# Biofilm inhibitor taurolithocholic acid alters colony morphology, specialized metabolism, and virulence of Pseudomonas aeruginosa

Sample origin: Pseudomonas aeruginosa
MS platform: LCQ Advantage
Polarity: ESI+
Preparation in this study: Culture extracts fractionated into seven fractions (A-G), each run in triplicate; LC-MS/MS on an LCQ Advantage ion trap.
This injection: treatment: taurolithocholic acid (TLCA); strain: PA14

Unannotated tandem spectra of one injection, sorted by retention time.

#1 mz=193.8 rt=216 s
179.6 / 100
161.7 / 52
178.7 / 24
161.1 / 22
164.9 / 7
175.8 / 6
162.8 / 6
146.8 / 5
173.8 / 3

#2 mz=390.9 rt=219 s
149.0 / 100
278.6 / 53
166.7 / 44
120.9 / 9
112.1 / 8
376.3 / 6
289.4 / 6
349.1 / 4
165.2 / 4
149.8 / 4
245.3 / 4
260.5 / 3

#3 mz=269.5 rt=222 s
269.7 / 100
266.9 / 82
250.9 / 58
226.9 / 45
238.7 / 30
208.9 / 26
164.0 / 23
252.5 / 4

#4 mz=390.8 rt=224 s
278.6 / 100
149.0 / 100
166.8 / 73
376.4 / 16
252.5 / 12
327.3 / 11
260.5 / 10
331.5 / 7
112.7 / 7
253.8 / 6

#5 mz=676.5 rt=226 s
612.2 / 100
667.7 / 35
645.8 / 11
637.7 / 8
593.3 / 8
597.7 / 5
631.1 / 5
646.5 / 3
581.0 / 3
529.4 / 3

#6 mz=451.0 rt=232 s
396.2 / 100
438.8 / 58
392.9 / 42
418.5 / 41
430.1 / 38
436.2 / 36
383.7 / 34
439.6 / 32
387.7 / 31
381.3 / 27
433.3 / 25
399.2 / 24
424.2 / 24
353.1 / 22
409.9 / 22
430.8 / 18
408.1 / 15
387.1 / 15
445.4 / 13
368.8 / 12
419.1 / 10
442.0 / 9
214.2 / 8
377.7 / 7
362.5 / 6
402.4 / 5
196.9 / 5
434.0 / 5

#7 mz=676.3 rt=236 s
612.0 / 100
667.3 / 28
667.9 / 15
612.8 / 5
580.7 / 4
658.1 / 4

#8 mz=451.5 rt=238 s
396.5 / 100
433.4 / 60
439.4 / 60
387.5 / 52
430.8 / 26
402.1 / 22
378.5 / 21
402.7 / 21
411.7 / 19
429.9 / 18
398.8 / 16
421.1 / 15
390.7 / 13
418.5 / 12
422.2 / 12
415.3 / 12
393.2 / 12
399.5 / 11
419.7 / 11
244.8 / 10
368.8 / 9
318.4 / 8
313.1 / 8
408.6 / 8
354.1 / 8
381.4 / 7
424.7 / 7
366.9 / 7

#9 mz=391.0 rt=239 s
149.1 / 100
278.8 / 68
166.8 / 56
260.4 / 16
333.6 / 9
362.5 / 8
259.7 / 7
168.2 / 5
265.2 / 5
324.7 / 5
111.0 / 4
345.8 / 4
164.9 / 4
215.8 / 3

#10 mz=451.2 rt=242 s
396.3 / 100
439.3 / 87
387.5 / 54
430.6 / 51
393.8 / 37
402.3 / 36
433.1 / 32
426.9 / 22
408.1 / 21
368.8 / 19
400.7 / 18
378.1 / 16
421.0 / 15
436.8 / 12
423.9 / 11
390.1 / 10
409.1 / 9
360.2 / 9
326.8 / 8
375.0 / 8
412.2 / 7
369.6 / 6
397.2 / 6
436.0 / 6
373.2 / 6
433.9 / 5
435.0 / 5
398.8 / 4

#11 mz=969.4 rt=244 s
926.3 / 100
945.8 / 86
921.7 / 86
788.5 / 82
910.0 / 77
940.4 / 45
782.6 / 39
879.4 / 35
717.2 / 23
936.5 / 21
728.2 / 21
592.3 / 19
685.7 / 18
842.7 / 16
609.1 / 15
431.2 / 14
828.4 / 14
935.0 / 12
943.6 / 12
944.2 / 11
341.1 / 10
829.2 / 5
774.3 / 5
895.8 / 4

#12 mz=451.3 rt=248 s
396.4 / 100
433.5 / 97
439.6 / 74
387.4 / 59
402.1 / 54
430.5 / 52
424.4 / 24
442.0 / 22
378.3 / 19
381.0 / 18
408.3 / 18
389.8 / 17
405.8 / 17
381.9 / 16
421.4 / 16
354.1 / 13
376.7 / 13
390.7 / 11
414.7 / 11
431.3 / 10
436.2 / 10
359.6 / 10
388.2 / 9
411.7 / 9
398.9 / 7
384.4 / 7
374.4 / 7
416.0 / 7

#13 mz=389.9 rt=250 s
196.8 / 100
324.3 / 68
210.8 / 59
389.5 / 43
309.9 / 43
381.7 / 36
353.1 / 35
333.1 / 30
226.0 / 29
380.9 / 21
285.9 / 20
320.9 / 18
342.4 / 17
197.8 / 16
168.9 / 16
363.9 / 16
266.2 / 13
292.5 / 13
344.0 / 13
253.0 / 12
224.7 / 12
146.7 / 10
372.2 / 10
322.6 / 10
240.6 / 10
195.7 / 10
211.7 / 10
311.1 / 9

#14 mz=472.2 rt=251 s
429.7 / 100
446.3 / 87
393.7 / 77
244.0 / 77
379.2 / 73
423.5 / 73
415.8 / 69
417.1 / 63
305.4 / 60
356.7 / 58
462.3 / 57
376.1 / 54
175.9 / 51
260.8 / 47
434.7 / 47
395.4 / 40
368.2 / 39
425.1 / 38
397.6 / 37
421.3 / 36
403.9 / 34
353.8 / 33
390.9 / 31
418.1 / 31
389.0 / 30
398.9 / 27
343.8 / 20
454.3 / 20

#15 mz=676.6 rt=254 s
611.8 / 100
667.6 / 56
612.4 / 49
546.2 / 8
589.5 / 4
580.9 / 3
489.1 / 3

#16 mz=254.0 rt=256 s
195.0 / 100
194.1 / 79
237.0 / 53
211.9 / 8
220.1 / 4
236.3 / 3

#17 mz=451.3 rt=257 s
396.4 / 100
439.2 / 74
433.4 / 48
430.6 / 38
402.0 / 32
387.6 / 31
339.2 / 20
381.8 / 19
395.5 / 18
445.4 / 17
368.7 / 17
424.7 / 15
392.1 / 13
421.2 / 13
334.6 / 12
423.8 / 12
409.4 / 11
418.2 / 11
372.4 / 10
436.2 / 10
316.1 / 10
393.9 / 9
411.6 / 8
444.4 / 8
386.8 / 8
408.7 / 7
451.0 / 6
404.3 / 6

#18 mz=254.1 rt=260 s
195.0 / 100
194.0 / 69
237.0 / 51
211.9 / 7
196.0 / 5
220.1 / 5
238.0 / 4

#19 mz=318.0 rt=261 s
286.2 / 100
263.7 / 36
254.9 / 31
244.0 / 13
309.4 / 13
277.3 / 13
300.7 / 12
282.8 / 10
250.6 / 9
245.0 / 5
180.9 / 4
128.9 / 4
310.1 / 4
226.0 / 3
199.2 / 3
287.5 / 3

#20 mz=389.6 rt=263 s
333.2 / 100
380.9 / 34
196.8 / 34
210.8 / 21
310.0 / 14
182.7 / 14
168.8 / 13
340.2 / 13
243.7 / 13
252.6 / 12
372.0 / 11
320.8 / 10
211.8 / 8
358.9 / 8
303.1 / 8
192.9 / 7
333.9 / 6
197.7 / 6
324.1 / 6
284.8 / 5
353.1 / 5
339.0 / 5
254.0 / 5
225.0 / 5
341.0 / 4
373.2 / 3
257.7 / 3
331.1 / 3

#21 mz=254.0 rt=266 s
195.0 / 100
194.0 / 74
237.0 / 60
211.9 / 5
220.1 / 3

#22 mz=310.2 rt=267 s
286.2 / 100
103.7 / 71
244.5 / 54
228.7 / 24
282.0 / 23
198.7 / 22
301.8 / 22
200.8 / 21
245.1 / 17
243.5 / 13
181.1 / 11
129.0 / 9
146.9 / 8
225.6 / 7
275.9 / 6
300.7 / 6
282.9 / 5
290.6 / 5
279.1 / 4
292.6 / 4
170.8 / 4
274.0 / 3
130.0 / 3

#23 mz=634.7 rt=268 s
571.2 / 100
617.1 / 82
566.1 / 82
498.3 / 76
430.6 / 42
488.0 / 31
391.9 / 27
526.3 / 22
601.6 / 20
553.2 / 18
587.6 / 18
314.0 / 17
566.7 / 15
569.5 / 14
390.9 / 13
615.7 / 12
491.2 / 12
374.0 / 11
321.0 / 10
427.1 / 10
590.0 / 10
181.4 / 9
444.3 / 9
573.1 / 8
599.6 / 8
570.6 / 8
225.9 / 8
362.5 / 8

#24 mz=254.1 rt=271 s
195.0 / 100
194.0 / 76
237.0 / 63
212.0 / 7
220.1 / 5

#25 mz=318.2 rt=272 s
286.1 / 100
263.6 / 41
254.9 / 35
282.8 / 20
244.1 / 14
300.8 / 13
309.4 / 9
250.5 / 7
226.1 / 6
310.0 / 6
245.0 / 5
255.9 / 5
277.1 / 4
227.9 / 3
146.9 / 3
283.9 / 3
128.9 / 3
264.2 / 3

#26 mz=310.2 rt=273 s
103.8 / 100
244.4 / 88
286.1 / 60
301.5 / 48
228.7 / 26
146.9 / 21
181.1 / 20
245.2 / 18
128.8 / 17
205.0 / 11
302.1 / 10
200.9 / 10
286.8 / 8
292.2 / 7
282.9 / 6
234.6 / 6
152.0 / 6
103.1 / 6
227.1 / 5
303.7 / 5
264.0 / 5
277.2 / 4
226.0 / 4
254.9 / 4
299.8 / 4
267.4 / 4
263.0 / 4
258.4 / 4

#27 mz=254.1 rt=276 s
195.0 / 100
194.1 / 77
236.9 / 45
220.0 / 8
212.0 / 6
196.0 / 4
238.0 / 3

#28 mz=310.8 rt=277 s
103.8 / 100
286.2 / 85
244.2 / 81
301.6 / 40
245.4 / 16
201.3 / 10
242.6 / 9
287.1 / 7
300.6 / 7
181.1 / 6
277.0 / 6
130.2 / 6
129.0 / 6
209.0 / 6
205.8 / 5
146.9 / 4
282.3 / 4
120.0 / 4
106.0 / 4
239.2 / 3
287.7 / 3
236.5 / 3
229.5 / 3

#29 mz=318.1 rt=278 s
286.2 / 100
254.9 / 52
263.6 / 49
309.6 / 25
300.7 / 22
250.6 / 18
244.0 / 17
282.7 / 14
277.2 / 14
128.9 / 9
244.8 / 8
225.8 / 5
283.8 / 5
181.0 / 4
146.9 / 4
256.0 / 4
199.2 / 4

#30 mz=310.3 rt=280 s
286.2 / 100
103.8 / 99
244.6 / 67
243.8 / 37
301.6 / 31
277.1 / 25
181.1 / 23
226.7 / 18
200.9 / 15
128.8 / 14
229.0 / 14
302.2 / 13
146.9 / 10
299.9 / 10
182.0 / 10
291.5 / 10
172.7 / 9
278.9 / 8
242.8 / 8
295.2 / 6
199.9 / 5
264.9 / 5
225.8 / 5
282.5 / 5
221.7 / 5
165.2 / 4
267.0 / 4
116.8 / 4

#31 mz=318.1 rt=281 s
286.1 / 100
263.6 / 55
254.9 / 41
300.7 / 19
244.1 / 15
309.4 / 13
282.8 / 9
277.2 / 9
245.0 / 8
250.6 / 7
128.9 / 6
181.1 / 5
226.0 / 4
227.1 / 4
146.7 / 4

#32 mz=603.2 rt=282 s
407.0 / 100
244.0 / 82
504.1 / 22
260.8 / 22
586.2 / 13
359.9 / 13
429.0 / 8
457.0 / 6
342.1 / 5
227.1 / 5
585.3 / 5
357.9 / 4
340.9 / 4
546.4 / 4
232.7 / 3
243.2 / 3

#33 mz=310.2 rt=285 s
103.8 / 100
286.0 / 69
301.6 / 65
244.9 / 61
244.0 / 36
129.0 / 33
226.0 / 26
180.8 / 26
286.6 / 21
269.2 / 21
228.8 / 20
236.0 / 16
130.1 / 13
147.0 / 12
300.5 / 11
199.0 / 10
201.5 / 10
140.1 / 9
200.8 / 8
291.8 / 8
221.8 / 7
104.7 / 7
196.2 / 4
256.9 / 4
219.8 / 4
165.0 / 3
111.1 / 3

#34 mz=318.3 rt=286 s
286.1 / 100
263.6 / 46
254.9 / 34
244.1 / 22
300.8 / 14
309.5 / 13
286.9 / 13
282.9 / 10
255.9 / 8
250.7 / 8
310.4 / 7
245.0 / 7
277.0 / 6
225.8 / 5
180.9 / 4
146.9 / 4
129.0 / 3
264.6 / 3

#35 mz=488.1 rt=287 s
341.0 / 100
244.9 / 68
244.0 / 61
216.9 / 19
146.8 / 14
342.0 / 8
470.1 / 7
419.9 / 6
324.0 / 6
458.1 / 5
226.9 / 4
371.0 / 3

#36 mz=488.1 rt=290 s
341.0 / 100
244.0 / 62
244.9 / 42
216.9 / 14
146.9 / 9
227.0 / 7
341.9 / 7
470.1 / 6
243.2 / 4

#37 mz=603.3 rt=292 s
407.0 / 100
244.0 / 60
359.9 / 21
504.1 / 19
260.8 / 14
456.9 / 7
586.2 / 6
585.1 / 5
342.2 / 3
233.0 / 3

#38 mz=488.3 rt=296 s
341.0 / 100
244.0 / 68
244.9 / 58
216.8 / 19
341.9 / 12
470.1 / 9
146.9 / 8
227.0 / 4
471.1 / 3

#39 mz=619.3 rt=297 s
601.2 / 100
391.1 / 81
376.1 / 79
244.0 / 30
589.2 / 24
358.1 / 20
488.2 / 17
373.0 / 15
226.0 / 14
491.0 / 11
473.1 / 7
245.0 / 6
600.5 / 5
328.2 / 4

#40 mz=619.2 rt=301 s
601.1 / 100
376.1 / 70
391.1 / 46
589.2 / 31
244.0 / 24
358.1 / 24
225.9 / 12
488.1 / 10
373.0 / 8
473.0 / 8
532.2 / 6
491.0 / 5
228.7 / 3

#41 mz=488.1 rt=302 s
341.0 / 100
244.0 / 90
244.9 / 56
216.8 / 18
342.1 / 8
471.0 / 7
470.1 / 6
146.6 / 4
227.0 / 4
397.1 / 4
225.9 / 3

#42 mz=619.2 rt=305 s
601.1 / 100
376.1 / 91
391.1 / 52
243.9 / 31
589.1 / 27
358.0 / 21
373.0 / 14
491.1 / 12
226.0 / 11
488.1 / 9
473.1 / 6
328.0 / 5
244.9 / 5
263.0 / 4
228.5 / 4

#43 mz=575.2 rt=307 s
558.3 / 100
428.1 / 53
575.3 / 40
447.2 / 35
331.0 / 33
470.0 / 32
530.3 / 27
557.1 / 23
559.2 / 22
429.2 / 15
245.0 / 10
225.9 / 9
448.2 / 8
471.1 / 7
331.9 / 6
531.3 / 5
266.0 / 5
314.0 / 5
216.9 / 4
312.7 / 4
539.4 / 4
453.1 / 4
442.1 / 3

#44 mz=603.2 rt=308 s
407.0 / 100
244.0 / 61
504.0 / 18
586.1 / 18
260.9 / 17
360.0 / 13
456.8 / 7
457.4 / 4
389.9 / 4
196.9 / 3
585.3 / 3

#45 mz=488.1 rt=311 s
341.1 / 100
244.0 / 93
244.9 / 54
342.0 / 13
470.1 / 12
216.9 / 8
391.9 / 7
441.9 / 6
226.9 / 5
401.3 / 5
402.0 / 4
478.8 / 4
313.1 / 4
359.8 / 4
374.3 / 3
146.8 / 3
405.6 / 3
340.3 / 3
443.8 / 3

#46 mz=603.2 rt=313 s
407.0 / 100
244.0 / 84
504.0 / 27
360.0 / 18
260.9 / 18
457.1 / 15
586.1 / 14
232.8 / 13
196.8 / 11
357.9 / 7
242.4 / 5
558.2 / 4
390.0 / 4
342.1 / 3

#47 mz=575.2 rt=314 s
558.2 / 100
428.1 / 74
331.1 / 73
447.2 / 37
470.1 / 31
557.1 / 28
530.3 / 25
559.2 / 22
244.8 / 20
575.2 / 20
225.9 / 17
429.1 / 12
531.1 / 10
441.9 / 9
312.9 / 8
313.9 / 6
216.9 / 5
538.4 / 5
471.3 / 5
453.1 / 5
448.2 / 5
488.0 / 4
495.0 / 4
528.5 / 4
539.9 / 3
539.3 / 3
328.7 / 3
347.3 / 3

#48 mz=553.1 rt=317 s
244.0 / 100
343.0 / 42
536.1 / 12
407.0 / 11
440.0 / 10
309.8 / 9
227.0 / 5
535.2 / 3
553.4 / 3
182.9 / 3

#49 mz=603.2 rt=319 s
407.0 / 100
244.0 / 73
504.0 / 22
260.7 / 17
360.0 / 9
586.1 / 7
457.1 / 7
585.1 / 4

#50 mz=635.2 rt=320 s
571.1 / 100
617.1 / 37
392.0 / 35
526.1 / 15
391.0 / 13
553.1 / 10
373.9 / 10
244.1 / 10
310.1 / 9
244.9 / 8
328.0 / 5

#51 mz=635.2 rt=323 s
571.2 / 100
617.2 / 40
392.0 / 36
391.1 / 18
553.2 / 13
310.0 / 8
244.9 / 8
374.1 / 7
328.1 / 7
526.2 / 6
373.3 / 6
299.9 / 3
